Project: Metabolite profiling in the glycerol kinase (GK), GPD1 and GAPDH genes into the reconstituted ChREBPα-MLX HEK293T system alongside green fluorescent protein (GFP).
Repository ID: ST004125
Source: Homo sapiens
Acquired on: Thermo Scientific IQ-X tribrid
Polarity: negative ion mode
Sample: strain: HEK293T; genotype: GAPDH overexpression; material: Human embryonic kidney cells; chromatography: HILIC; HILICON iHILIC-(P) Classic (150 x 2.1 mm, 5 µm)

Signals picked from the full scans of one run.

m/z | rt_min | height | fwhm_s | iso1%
563.179 | 7.47 | 6.5e5 | 6 | 23
175.025 | 7.47 | 3.0e5 | 7 | 7
71.014 | 7.47 | 2.0e5 | 9 | -
870.262 | 7.50 | 3.2e5 | 7 | 35
306.076 | 7.52 | 3.9e7 | 10 | 11
188.056 | 7.52 | 6.4e6 | 9 | 7
152.534 | 7.52 | 1.5e6 | 9 | 12
613.160 | 7.52 | 9.7e5 | 7 | 24
272.089 | 7.52 | 4.8e5 | 9 | 9
170.046 | 7.52 | 4.0e5 | 9 | 6
288.066 | 7.52 | 3.1e5 | 10 | 12
275.088 | 7.52 | 2.4e5 | 6 | 8
328.058 | 7.60 | 2.5e5 | 15 | 10
146.046 | 7.62 | 5.4e7 | 9 | 6
145.062 | 7.62 | 2.7e7 | 9 | 5
128.035 | 7.62 | 9.0e6 | 9 | 5
102.056 | 7.62 | 4.8e6 | 9 | 4
127.051 | 7.62 | 3.6e6 | 9 | 6
231.062 | 7.62 | 1.9e6 | 9 | 7
114.056 | 7.62 | 1.1e6 | 7 | -
131.046 | 7.62 | 7.5e5 | 9 | 4
96.970 | 7.62 | 4.2e5 | 12 | -
109.041 | 7.62 | 3.9e5 | 6 | 4
331.055 | 7.62 | 2.2e5 | 7 | 18
315.081 | 7.62 | 2.0e5 | 7 | 9
89.024 | 7.65 | 7.9e6 | 18 | -
261.073 | 7.65 | 3.8e6 | 7 | 10
94.981 | 7.65 | 7.3e5 | 10 | -
200.056 | 7.65 | 3.7e5 | 7 | 8
243.062 | 7.65 | 3.0e5 | 7 | 9
98.025 | 7.65 | 2.7e5 | 10 | 4
116.072 | 7.65 | 2.2e5 | 10 | -
302.099 | 7.67 | 7.3e5 | 7 | 11
192.033 | 7.67 | 6.7e5 | 7 | 5
809.155 | 7.67 | 4.1e5 | 6 | 36
120.012 | 7.67 | 3.1e5 | 7 | -
145.014 | 7.69 | 2.7e5 | 9 | -
662.101 | 7.72 | 1.9e6 | 9 | 26
540.053 | 7.72 | 1.5e6 | 9 | 17
121.041 | 7.80 | 9.2e5 | 14 | 6
74.025 | 7.85 | 1.8e6 | 4 | 7
124.007 | 7.85 | 2.9e5 | 9 | -
174.040 | 7.87 | 4.2e7 | 9 | 7
74.025 | 7.87 | 5.9e6 | 4 | 2
88.040 | 7.87 | 5.2e6 | 9 | 3
114.020 | 7.87 | 3.1e6 | 9 | 4
130.051 | 7.87 | 2.9e6 | 9 | 5
132.030 | 7.87 | 2.9e6 | 9 | 4
102.056 | 7.87 | 2.3e6 | 6 | 4
104.035 | 7.87 | 1.1e6 | 7 | 3
156.030 | 7.87 | 9.8e5 | 9 | 5
115.004 | 7.87 | 8.6e5 | 9 | 4
160.061 | 7.87 | 6.3e5 | 6 | 7
272.054 | 7.87 | 5.2e5 | 6 | 7
76.970 | 7.87 | 3.0e5 | 9 | -
74.025 | 7.89 | 2.3e6 | 6 | 6
273.038 | 7.89 | 8.5e5 | 6 | 7
321.130 | 7.89 | 3.0e5 | 7 | 14
382.550 | 7.92 | 5.0e5 | 7 | 27
766.108 | 7.92 | 3.4e5 | 9 | 29
112.040 | 7.94 | 7.3e6 | 9 | 5
194.013 | 7.94 | 1.3e6 | 8 | 5
190.018 | 7.94 | 1.1e6 | 9 | 7
175.025 | 7.94 | 4.8e5 | 6 | 6
154.027 | 7.94 | 3.9e5 | 9 | 3
87.009 | 7.94 | 3.8e5 | 7 | 3
96.970 | 8.04 | 6.6e6 | 11 | -
214.048 | 8.04 | 4.0e6 | 8 | 5
182.059 | 8.04 | 2.3e6 | 11 | 5
244.059 | 8.04 | 1.9e6 | 9 | 7
78.959 | 8.04 | 1.7e6 | 5 | -
280.036 | 8.04 | 1.1e6 | 8 | 5
168.043 | 8.04 | 9.2e5 | 9 | 4
122.985 | 8.04 | 5.9e5 | 9 | 2
225.065 | 8.04 | 4.6e5 | 9 | 6
548.191 | 8.04 | 4.2e5 | 8 | 16
95.962 | 8.04 | 2.5e5 | 9 | 7
152.012 | 8.04 | 2.5e5 | 11 | 3
731.256 | 8.04 | 2.2e5 | 8 | 21
233.078 | 8.04 | 2.2e5 | 6 | 8
78.959 | 8.07 | 1.8e6 | 6 | -
103.004 | 8.07 | 3.5e5 | 7 | 2
78.959 | 8.09 | 1.5e6 | 4 | -
354.072 | 8.09 | 5.1e5 | 7 | 9
171.006 | 8.12 | 1.2e7 | 9 | 3
343.020 | 8.12 | 2.6e6 | 6 | 7
117.019 | 8.12 | 1.3e6 | 11 | 4
362.031 | 8.12 | 4.4e5 | 6 | 11
147.030 | 8.17 | 2.0e6 | 6 | 5
129.019 | 8.17 | 5.4e5 | 6 | 5
303.053 | 8.17 | 3.6e5 | 6 | 10
323.028 | 8.19 | 2.4e5 | 8 | 9
145.014 | 8.25 | 5.0e6 | 9 | 6
101.024 | 8.25 | 3.2e6 | 8 | 4
258.038 | 8.25 | 3.7e5 | 9 | 6
338.989 | 8.27 | 2.4e6 | 7 | 7
167.002 | 8.27 | 5.5e5 | 7 | 4
315.012 | 8.27 | 2.5e5 | 8 | 11
96.970 | 8.30 | 7.3e6 | 7 | -
89.024 | 8.30 | 5.9e6 | 6 | 4
